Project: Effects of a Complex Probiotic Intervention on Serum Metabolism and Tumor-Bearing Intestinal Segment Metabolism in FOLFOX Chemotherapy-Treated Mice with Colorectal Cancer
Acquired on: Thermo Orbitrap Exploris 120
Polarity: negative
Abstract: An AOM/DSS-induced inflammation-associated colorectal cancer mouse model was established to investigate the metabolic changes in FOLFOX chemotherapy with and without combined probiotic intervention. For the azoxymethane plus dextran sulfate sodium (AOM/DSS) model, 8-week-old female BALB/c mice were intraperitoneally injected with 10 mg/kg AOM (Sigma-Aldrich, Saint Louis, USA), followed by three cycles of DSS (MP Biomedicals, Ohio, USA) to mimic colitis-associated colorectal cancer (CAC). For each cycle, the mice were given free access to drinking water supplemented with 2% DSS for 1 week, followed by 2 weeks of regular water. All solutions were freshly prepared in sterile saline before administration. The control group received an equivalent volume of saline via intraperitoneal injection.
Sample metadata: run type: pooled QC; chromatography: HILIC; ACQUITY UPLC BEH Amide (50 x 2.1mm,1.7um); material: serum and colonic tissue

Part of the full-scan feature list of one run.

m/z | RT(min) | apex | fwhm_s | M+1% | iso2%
125.899 | 4.13 | 5.3e4 | 4 | - | -
115.039 | 4.13 | 4.5e4 | 6 | - | -
315.858 | 4.13 | 3.6e4 | 4 | - | -
307.263 | 4.13 | 3.4e4 | 6 | - | -
356.887 | 4.13 | 3.2e4 | 3 | - | -
133.105 | 4.13 | 2.6e4 | 5 | - | -
164.071 | 4.13 | 2.5e4 | 6 | - | -
110.024 | 4.13 | 2.5e4 | 6 | - | -
89.024 | 4.14 | 2.0e6 | 3 | 4 | -
101.024 | 4.14 | 5.7e5 | 13 | 7 | -
259.838 | 4.14 | 5.3e5 | 3 | - | -
352.831 | 4.14 | 3.4e5 | 3 | - | -
103.039 | 4.14 | 2.6e5 | 4 | - | -
73.029 | 4.14 | 2.0e5 | 4 | - | -
175.936 | 4.14 | 2.0e5 | 4 | - | -
179.881 | 4.14 | 1.9e5 | 3 | - | -
88.040 | 4.14 | 1.1e5 | 5 | - | -
269.247 | 4.14 | 1.1e5 | 10 | 23 | -
123.901 | 4.14 | 9.8e4 | 5 | - | -
113.024 | 4.14 | 9.2e4 | 5 | - | -
578.751 | 4.14 | 8.8e4 | 3 | - | -
227.201 | 4.14 | 8.4e4 | 15 | - | -
90.009 | 4.14 | 6.8e4 | 4 | - | -
128.035 | 4.14 | 6.7e4 | 5 | - | -
102.055 | 4.14 | 6.6e4 | 4 | - | -
71.013 | 4.14 | 6.0e4 | 5 | - | -
178.962 | 4.14 | 5.8e4 | 4 | - | -
269.211 | 4.14 | 5.5e4 | 6 | - | -
87.008 | 4.14 | 5.3e4 | 6 | - | -
75.008 | 4.14 | 5.1e4 | 4 | - | -
111.019 | 4.14 | 4.4e4 | 5 | - | -
122.024 | 4.14 | 4.4e4 | 8 | - | -
112.040 | 4.14 | 3.8e4 | 4 | - | -
239.058 | 4.14 | 3.3e4 | 5 | - | -
191.055 | 4.14 | 3.2e4 | 5 | - | -
285.269 | 4.14 | 3.2e4 | 15 | - | -
134.915 | 4.14 | 3.2e4 | 5 | - | -
199.133 | 4.14 | 2.5e4 | 6 | - | -
98.955 | 4.15 | 1.3e6 | 2 | - | -
196.884 | 4.15 | 2.7e5 | 3 | - | -
158.993 | 4.15 | 2.6e5 | 6 | - | -
176.932 | 4.15 | 2.0e5 | 3 | - | -
298.915 | 4.15 | 8.6e4 | 4 | - | -
114.055 | 4.15 | 8.1e4 | 4 | - | -
374.813 | 4.15 | 7.9e4 | 5 | - | -
494.762 | 4.15 | 7.5e4 | 4 | - | -
98.024 | 4.15 | 6.1e4 | 5 | - | -
251.866 | 4.15 | 4.9e4 | 3 | - | -
105.989 | 4.15 | 4.1e4 | 6 | - | -
218.943 | 4.15 | 4.0e4 | 5 | - | -
125.024 | 4.15 | 3.2e4 | 10 | - | -
149.046 | 4.15 | 3.2e4 | 13 | - | -
286.970 | 4.15 | 3.2e4 | 4 | - | -
129.055 | 4.15 | 3.1e4 | 5 | - | -
157.086 | 4.15 | 2.8e4 | 5 | - | -
162.982 | 4.15 | 2.7e4 | 5 | - | -
297.279 | 4.15 | 2.6e4 | 9 | - | -
143.071 | 4.15 | 2.5e4 | 7 | - | -
203.022 | 4.15 | 2.4e4 | 9 | - | -
302.965 | 4.15 | 2.3e4 | 8 | - | -
312.854 | 4.16 | 9.0e5 | 3 | - | -
348.915 | 4.16 | 6.6e5 | 4 | 18 | -
269.941 | 4.16 | 6.2e5 | 4 | - | -
330.891 | 4.16 | 5.9e5 | 3 | - | -
310.853 | 4.16 | 5.9e5 | 3 | - | -
309.854 | 4.16 | 5.6e5 | 3 | - | -
253.913 | 4.16 | 5.5e5 | 2 | 13 | -
254.910 | 4.16 | 5.4e5 | 2 | - | -
306.855 | 4.16 | 4.8e5 | 5 | - | -
270.924 | 4.16 | 4.3e5 | 3 | - | -
274.103 | 4.16 | 4.2e5 | 5 | 11 | -
390.831 | 4.16 | 3.8e5 | 2 | - | -
240.870 | 4.16 | 3.7e5 | 4 | - | -
311.855 | 4.16 | 3.6e5 | 3 | - | -
314.858 | 4.16 | 3.5e5 | 5 | - | -
308.854 | 4.16 | 3.4e5 | 5 | - | -
271.937 | 4.16 | 3.1e5 | 3 | 12 | -
312.985 | 4.16 | 3.0e5 | 4 | 12 | -
348.901 | 4.16 | 2.7e5 | 3 | - | -
388.831 | 4.16 | 2.6e5 | 2 | - | -
238.869 | 4.16 | 2.4e5 | 4 | - | -
387.832 | 4.16 | 2.3e5 | 2 | - | -
135.029 | 4.16 | 2.2e5 | 3 | - | -
234.871 | 4.16 | 2.2e5 | 5 | - | -
237.870 | 4.16 | 2.2e5 | 5 | - | -
177.003 | 4.16 | 1.9e5 | 4 | - | -
384.833 | 4.16 | 1.8e5 | 3 | - | -
389.831 | 4.16 | 1.8e5 | 2 | - | -
272.935 | 4.16 | 1.7e5 | 5 | - | -
347.918 | 4.16 | 1.6e5 | 3 | - | -
260.872 | 4.16 | 1.6e5 | 5 | - | -
239.870 | 4.16 | 1.6e5 | 5 | - | -
358.838 | 4.16 | 1.5e5 | 5 | - | -
242.872 | 4.16 | 1.4e5 | 5 | - | -
392.834 | 4.16 | 1.4e5 | 3 | - | -
207.014 | 4.16 | 1.4e5 | 3 | - | -
220.938 | 4.16 | 1.3e5 | 5 | - | -
386.831 | 4.16 | 1.3e5 | 2 | - | -
392.922 | 4.16 | 1.3e5 | 5 | - | -
236.869 | 4.16 | 1.3e5 | 5 | - | -
238.890 | 4.16 | 1.1e5 | 5 | - | -
372.070 | 4.16 | 1.1e5 | 3 | - | -
478.788 | 4.16 | 9.8e4 | 5 | - | -
426.893 | 4.16 | 9.7e4 | 3 | - | -
276.846 | 4.16 | 9.1e4 | 4 | - | -
354.901 | 4.16 | 8.1e4 | 2 | - | -
283.067 | 4.16 | 7.3e4 | 5 | - | -
116.982 | 4.16 | 7.0e4 | 4 | - | -
112.937 | 4.16 | 7.0e4 | 5 | - | -
314.945 | 4.16 | 6.6e4 | 2 | - | -
311.988 | 4.16 | 6.3e4 | 3 | - | -
294.992 | 4.16 | 6.3e4 | 5 | - | -
390.962 | 4.16 | 5.8e4 | 3 | - | -
138.987 | 4.16 | 4.6e4 | 16 | - | -
138.970 | 4.16 | 4.3e4 | 5 | - | -
380.821 | 4.16 | 4.3e4 | 6 | - | -
281.239 | 4.16 | 4.2e4 | 24 | - | -
342.875 | 4.16 | 4.1e4 | 8 | - | -
171.910 | 4.16 | 3.9e4 | 9 | - | -
402.803 | 4.16 | 3.5e4 | 6 | - | -
220.178 | 4.16 | 3.4e4 | 16 | - | -
234.011 | 4.16 | 3.4e4 | 4 | - | -
418.777 | 4.16 | 3.2e4 | 3 | - | -
223.027 | 4.16 | 3.2e4 | 6 | - | -
88.988 | 4.18 | 1.9e6 | 8 | 2 | 1
287.952 | 4.18 | 1.5e6 | 4 | - | -
366.925 | 4.18 | 1.1e6 | 3 | 18 | 9
210.971 | 4.18 | 8.9e5 | 20 | - | -
330.995 | 4.18 | 7.7e5 | 3 | 12 | 7
289.948 | 4.18 | 7.0e5 | 4 | 14 | -
282.974 | 4.18 | 3.8e5 | 5 | - | -
290.945 | 4.18 | 3.8e5 | 3 | - | -
191.019 | 4.18 | 3.5e5 | 7 | - | -
198.953 | 4.18 | 3.5e5 | 3 | - | -
314.964 | 4.18 | 3.4e5 | 3 | - | -
272.882 | 4.18 | 3.2e5 | 3 | - | -
365.929 | 4.18 | 2.5e5 | 3 | - | -
209.975 | 4.18 | 2.1e5 | 20 | - | -
329.999 | 4.18 | 2.1e5 | 3 | - | -
236.987 | 4.18 | 1.7e5 | 4 | - | -
115.003 | 4.18 | 1.5e5 | 13 | - | -
408.972 | 4.18 | 1.5e5 | 3 | 28 | -
132.030 | 4.18 | 1.4e5 | 18 | - | -
235.008 | 4.18 | 1.4e5 | 4 | - | -
444.903 | 4.18 | 1.2e5 | 3 | - | -
372.969 | 4.18 | 1.1e5 | 3 | - | -
192.961 | 4.18 | 1.0e5 | 4 | - | -
200.944 | 4.18 | 9.6e4 | 9 | - | -
281.978 | 4.18 | 8.9e4 | 5 | - | -
197.957 | 4.18 | 8.4e4 | 4 | - | -
282.947 | 4.18 | 8.2e4 | 7 | - | -
313.967 | 4.18 | 7.3e4 | 2 | - | -
273.882 | 4.18 | 6.6e4 | 3 | - | -
283.974 | 4.18 | 6.1e4 | 3 | - | -
82.954 | 4.18 | 5.9e4 | 6 | - | -
181.937 | 4.18 | 5.5e4 | 6 | - | -
166.014 | 4.18 | 5.3e4 | 8 | - | -
208.937 | 4.18 | 4.9e4 | 4 | - | -
211.970 | 4.18 | 4.1e4 | 10 | - | -
303.130 | 4.18 | 3.4e4 | 4 | - | -
212.969 | 4.18 | 3.3e4 | 4 | - | -
233.077 | 4.18 | 3.2e4 | 4 | - | -
296.085 | 4.18 | 3.1e4 | 4 | - | -
174.040 | 4.18 | 2.7e4 | 3 | - | -
327.000 | 4.18 | 2.6e4 | 3 | - | -
358.850 | 4.18 | 2.6e4 | 5 | - | -
203.055 | 4.18 | 2.4e4 | 7 | - | -
262.952 | 4.19 | 2.7e5 | 6 | - | -
333.058 | 4.19 | 6.4e4 | 3 | - | -
110.969 | 4.19 | 4.8e4 | 10 | - | -
364.950 | 4.19 | 3.9e4 | 6 | - | -
261.000 | 4.19 | 3.4e4 | 3 | - | -
246.980 | 4.19 | 3.1e4 | 27 | - | -
304.999 | 4.19 | 2.9e4 | 10 | - | -
173.965 | 4.20 | 1.3e5 | 37 | - | -
200.964 | 4.20 | 1.2e5 | 9 | - | -
101.980 | 4.20 | 5.5e4 | 4 | - | -
171.006 | 4.22 | 1.6e5 | 9 | - | -
187.024 | 4.22 | 3.8e4 | 7 | - | -
111.008 | 4.23 | 4.1e5 | 5 | 6 | -
85.029 | 4.23 | 3.9e5 | 5 | 5 | -
317.098 | 4.23 | 3.9e4 | 3 | - | -
298.921 | 4.23 | 3.2e4 | 11 | - | -
181.009 | 4.23 | 2.6e4 | 34 | - | -
303.082 | 4.24 | 4.1e5 | 3 | - | -
285.072 | 4.24 | 2.8e5 | 3 | - | -
230.038 | 4.24 | 3.1e4 | 27 | - | -
329.029 | 4.27 | 1.4e5 | 3 | - | -
146.965 | 4.28 | 8.3e5 | 7 | - | -
189.040 | 4.28 | 3.9e4 | 4 | - | -
345.014 | 4.28 | 2.3e4 | 32 | - | -
162.030 | 4.30 | 4.4e4 | 47 | - | -
138.980 | 4.30 | 2.8e4 | 10 | - | -
595.769 | 4.31 | 1.5e5 | 5 | 53 | -
229.010 | 4.31 | 3.9e4 | 3 | - | -
175.024 | 4.32 | 6.8e5 | 3 | 6 | -
157.014 | 4.32 | 7.0e4 | 4 | - | -
344.957 | 4.36 | 2.7e4 | 36 | - | -
794.823 | 4.39 | 9.1e4 | 3 | 76 | -
616.191 | 4.39 | 5.8e4 | 3 | 63 | -
274.975 | 4.39 | 3.2e4 | 33 | - | -
146.965 | 4.43 | 1.2e6 | 9 | - | -
673.280 | 4.44 | 4.3e4 | 3 | - | -
710.814 | 4.46 | 1.9e5 | 5 | 71 | -
158.993 | 4.46 | 1.3e5 | 5 | - | -
660.290 | 4.46 | 1.1e5 | 4 | 71 | -
254.014 | 4.46 | 2.9e4 | 62 | - | -
174.988 | 4.50 | 1.4e5 | 16 | - | -
781.317 | 4.53 | 2.4e5 | 3 | 80 | -
239.039 | 4.53 | 1.0e5 | 42 | - | -
803.830 | 4.54 | 8.0e4 | 3 | - | -
696.282 | 4.54 | 4.3e4 | 3 | - | -
290.953 | 4.55 | 2.9e4 | 6 | - | -
818.850 | 4.57 | 1.2e6 | 5 | 84 | -
89.024 | 4.57 | 8.4e5 | 6 | - | -
768.327 | 4.57 | 4.0e5 | 5 | 84 | -
829.841 | 4.57 | 1.3e5 | 4 | 78 | -
545.565 | 4.57 | 8.8e4 | 5 | 92 | -
840.832 | 4.57 | 5.7e4 | 3 | 65 | -
90.984 | 4.57 | 4.5e4 | 4 | - | -
837.827 | 4.57 | 4.4e4 | 5 | 101 | -
91.039 | 4.57 | 3.7e4 | 5 | - | -
848.819 | 4.57 | 3.6e4 | 4 | 77 | -
779.318 | 4.57 | 3.3e4 | 5 | 82 | -
511.882 | 4.57 | 2.9e4 | 5 | - | -
203.103 | 4.57 | 2.7e4 | 15 | - | -
787.315 | 4.57 | 2.5e4 | 8 | 106 | -
673.704 | 4.58 | 4.3e4 | 5 | 54 | -
259.021 | 4.58 | 3.4e4 | 10 | - | -
387.025 | 4.58 | 2.6e4 | 40 | - | -
796.322 | 4.59 | 6.5e4 | 5 | 87 | -
896.900 | 4.61 | 1.1e5 | 4 | 81 | -
1089.149 | 4.61 | 4.0e4 | 6 | - | -
373.042 | 4.61 | 3.5e4 | 13 | - | -
299.005 | 4.61 | 3.3e4 | 35 | - | -
236.064 | 4.61 | 3.3e4 | 31 | - | -
133.014 | 4.62 | 1.4e6 | 35 | - | -
101.024 | 4.62 | 5.5e5 | 27 | - | -
804.319 | 4.62 | 2.3e5 | 3 | 82 | -
117.019 | 4.62 | 1.4e5 | 21 | - | -
96.960 | 4.62 | 9.5e4 | 29 | - | -
1088.525 | 4.62 | 6.1e4 | 4 | - | -
967.909 | 4.62 | 4.5e4 | 7 | - | -
181.013 | 4.62 | 3.4e4 | 47 | - | -
381.008 | 4.62 | 2.6e4 | 38 | - | -
223.019 | 4.62 | 2.6e4 | 76 | - | -
253.018 | 4.62 | 2.5e4 | 31 | - | -
195.050 | 4.63 | 1.1e5 | 63 | - | -
147.029 | 4.63 | 8.9e4 | 65 | - | -
242.079 | 4.63 | 3.9e4 | 8 | - | -
178.983 | 4.63 | 3.3e4 | 50 | - | -
161.008 | 4.64 | 3.9e4 | 20 | - | -
304.999 | 4.64 | 2.8e4 | 16 | - | -
1088.400 | 4.66 | 4.0e4 | 5 | 117 | -
360.951 | 4.66 | 3.1e4 | 20 | - | -
89.991 | 4.66 | 2.5e4 | 13 | - | -
239.015 | 4.66 | 2.5e4 | 24 | - | -
75.008 | 4.66 | 2.5e4 | 45 | - | -
302.146 | 4.66 | 2.4e4 | 9 | - | -
205.034 | 4.67 | 4.6e4 | 21 | - | -
1088.648 | 4.67 | 4.6e4 | 10 | - | -
163.024 | 4.67 | 3.3e4 | 29 | - | -
274.140 | 4.68 | 7.1e4 | 8 | - | -
312.855 | 4.68 | 4.1e4 | 21 | - | -
968.135 | 4.68 | 2.9e4 | 9 | - | -
112.040 | 4.68 | 2.8e4 | 44 | - | -
870.618 | 4.68 | 2.7e4 | 8 | - | -
146.965 | 4.70 | 8.9e5 | 15 | - | -
967.687 | 4.70 | 5.8e4 | 13 | - | -
824.249 | 4.70 | 4.6e4 | 4 | 69 | -
270.002 | 4.70 | 4.4e4 | 37 | - | -
171.910 | 4.70 | 2.6e4 | 19 | - | -
378.962 | 4.70 | 2.3e4 | 23 | - | -
967.465 | 4.71 | 4.6e4 | 9 | - | -
305.022 | 4.71 | 2.6e4 | 41 | - | -
111.008 | 4.72 | 9.5e4 | 8 | - | -
870.718 | 4.72 | 3.6e4 | 4 | - | -
1088.773 | 4.74 | 5.1e4 | 18 | - | -
340.930 | 4.75 | 7.8e4 | 21 | - | -
425.079 | 4.75 | 7.1e4 | 16 | - | -
967.799 | 4.75 | 5.9e4 | 12 | - | -
611.142 | 4.76 | 5.1e4 | 17 | 27 | -
154.061 | 4.77 | 3.0e5 | 47 | - | -
365.040 | 4.77 | 9.5e4 | 6 | - | -
967.576 | 4.77 | 5.8e4 | 12 | - | -
372.969 | 4.77 | 5.2e4 | 13 | - | -
967.355 | 4.77 | 3.0e4 | 16 | - | -
290.953 | 4.77 | 2.9e4 | 12 | - | -
178.972 | 4.80 | 3.2e4 | 29 | - | -
294.992 | 4.81 | 1.7e5 | 14 | 9 | -
111.008 | 4.81 | 1.4e5 | 5 | - | -
193.023 | 4.83 | 8.1e4 | 29 | - | -
293.996 | 4.83 | 3.9e4 | 13 | - | -
213.085 | 4.84 | 6.5e4 | 9 | - | -
216.059 | 4.84 | 4.8e4 | 9 | - | -
111.008 | 4.86 | 1.6e5 | 5 | 6 | -
258.081 | 4.86 | 3.8e4 | 26 | - | -
305.046 | 4.86 | 3.2e4 | 17 | - | -
118.998 | 4.86 | 2.9e4 | 31 | - | -
78.959 | 4.86 | 2.5e4 | 14 | - | -
89.024 | 4.88 | 1.0e6 | 30 | - | -
173.104 | 4.88 | 3.8e5 | 18 | 7 | -
131.082 | 4.88 | 2.4e5 | 13 | 7 | -
96.969 | 4.88 | 1.5e5 | 14 | - | -
255.106 | 4.88 | 7.6e4 | 28 | - | -
87.008 | 4.88 | 4.4e4 | 40 | - | -
281.239 | 4.89 | 3.7e4 | 41 | - | -
1089.024 | 4.91 | 3.4e4 | 10 | - | -
328.026 | 4.91 | 2.7e4 | 23 | - | -
337.109 | 4.91 | 2.5e4 | 13 | - | -
146.965 | 4.93 | 1.2e6 | 10 | - | -
277.999 | 4.93 | 5.8e5 | 39 | - | -
307.150 | 4.93 | 8.8e4 | 24 | - | -
278.998 | 4.93 | 6.0e4 | 26 | - | -
242.051 | 4.93 | 3.7e4 | 58 | - | -
299.169 | 4.93 | 2.6e4 | 12 | - | -
145.098 | 4.94 | 6.0e5 | 15 | 8 | -
330.030 | 4.94 | 7.6e4 | 26 | - | -
265.056 | 4.94 | 2.8e4 | 16 | - | -
398.122 | 4.95 | 1.0e5 | 29 | - | -
309.102 | 4.95 | 2.3e4 | 19 | - | -
96.969 | 4.96 | 1.4e5 | 11 | - | -
230.075 | 4.96 | 1.0e5 | 27 | - | -
341.190 | 4.96 | 3.1e4 | 13 | - | -
250.980 | 4.96 | 2.4e4 | 16 | - | -
375.893 | 4.96 | 2.3e4 | 12 | - | -
227.100 | 4.97 | 1.2e5 | 27 | - | -
307.955 | 4.97 | 6.2e4 | 24 | - | -
313.184 | 4.97 | 5.0e4 | 13 | - | -
433.953 | 4.97 | 4.5e4 | 24 | - | -
348.041 | 4.99 | 6.6e4 | 27 | - | -
385.932 | 4.99 | 3.4e4 | 22 | - | -
355.976 | 5.00 | 2.3e5 | 28 | 18 | -
295.919 | 5.00 | 1.5e5 | 32 | - | -
319.062 | 5.00 | 1.3e5 | 19 | - | -
320.046 | 5.00 | 6.0e4 | 22 | - | -
279.996 | 5.00 | 3.8e4 | 36 | - | -
374.895 | 5.00 | 2.8e4 | 28 | - | -
373.896 | 5.01 | 1.1e5 | 26 | - | -
469.159 | 5.01 | 3.2e4 | 19 | - | -
403.943 | 5.02 | 5.4e4 | 25 | - | -
967.911 | 5.04 | 2.9e4 | 12 | - | -
326.965 | 5.04 | 2.7e4 | 23 | - | -
357.972 | 5.04 | 2.3e4 | 27 | - | -
146.965 | 5.06 | 1.0e6 | 8 | - | -
247.989 | 5.06 | 4.3e5 | 26 | - | -
248.988 | 5.07 | 4.8e4 | 26 | - | -
234.913 | 5.07 | 3.0e4 | 27 | - | -
325.966 | 5.09 | 1.5e5 | 25 | - | -
111.008 | 5.09 | 1.2e5 | 10 | - | -
227.004 | 5.09 | 9.4e4 | 35 | - | -
237.957 | 5.09 | 4.6e4 | 47 | - | -
174.946 | 5.10 | 4.5e4 | 29 | - | -
249.986 | 5.11 | 3.2e4 | 27 | - | -
313.930 | 5.14 | 2.0e6 | 34 | - | -
236.952 | 5.14 | 2.7e5 | 46 | - | -
103.040 | 5.14 | 1.8e5 | 28 | 5 | -
237.949 | 5.14 | 1.5e5 | 49 | - | -
174.954 | 5.14 | 6.5e4 | 48 | - | -
90.027 | 5.14 | 3.9e4 | 44 | - | -
111.019 | 5.14 | 3.8e4 | 51 | - | -
296.918 | 5.14 | 2.8e4 | 26 | - | -
166.983 | 5.15 | 1.3e5 | 45 | - | -
237.870 | 5.15 | 6.0e4 | 27 | - | -
234.921 | 5.15 | 5.1e4 | 25 | - | -
967.465 | 5.15 | 3.3e4 | 6 | - | -
240.870 | 5.16 | 8.3e4 | 31 | - | -
154.947 | 5.16 | 8.2e4 | 49 | - | -
234.871 | 5.16 | 6.0e4 | 26 | - | -
84.951 | 5.16 | 2.8e4 | 25 | - | -
176.894 | 5.16 | 2.5e4 | 13 | - | -
172.957 | 5.17 | 9.3e5 | 50 | - | -
391.907 | 5.17 | 5.8e5 | 27 | 25 | 14
232.924 | 5.17 | 4.3e5 | 37 | - | -
314.929 | 5.17 | 3.2e5 | 37 | - | -
315.926 | 5.17 | 2.0e5 | 35 | - | -
292.890 | 5.17 | 1.5e5 | 25 | - | -
350.859 | 5.17 | 1.4e5 | 40 | 26 | 15
116.928 | 5.17 | 1.4e5 | 44 | - | -
310.901 | 5.17 | 1.0e5 | 27 | 24 | -
469.884 | 5.17 | 9.4e4 | 19 | 24 | 22
82.954 | 5.17 | 7.5e4 | 26 | - | -
372.969 | 5.17 | 7.3e4 | 15 | 22 | -
238.869 | 5.17 | 6.1e4 | 27 | - | -
244.960 | 5.17 | 4.8e4 | 41 | - | -
126.905 | 5.17 | 4.4e4 | 50 | - | -
334.895 | 5.17 | 4.3e4 | 22 | - | -
256.960 | 5.17 | 4.1e4 | 33 | - | -
292.944 | 5.17 | 3.3e4 | 36 | - | -
242.872 | 5.17 | 3.2e4 | 30 | - | -
288.908 | 5.17 | 2.5e4 | 24 | - | -
194.905 | 5.19 | 1.6e6 | 52 | - | -
195.905 | 5.19 | 2.6e5 | 51 | 10 | 4
232.978 | 5.19 | 1.4e5 | 39 | - | -
196.993 | 5.19 | 1.2e5 | 62 | - | -
173.957 | 5.19 | 9.3e4 | 51 | 20 | -
340.930 | 5.19 | 8.3e4 | 16 | - | -
233.923 | 5.19 | 6.8e4 | 33 | - | -
444.903 | 5.19 | 5.9e4 | 19 | - | -
370.867 | 5.19 | 5.1e4 | 14 | 28 | -
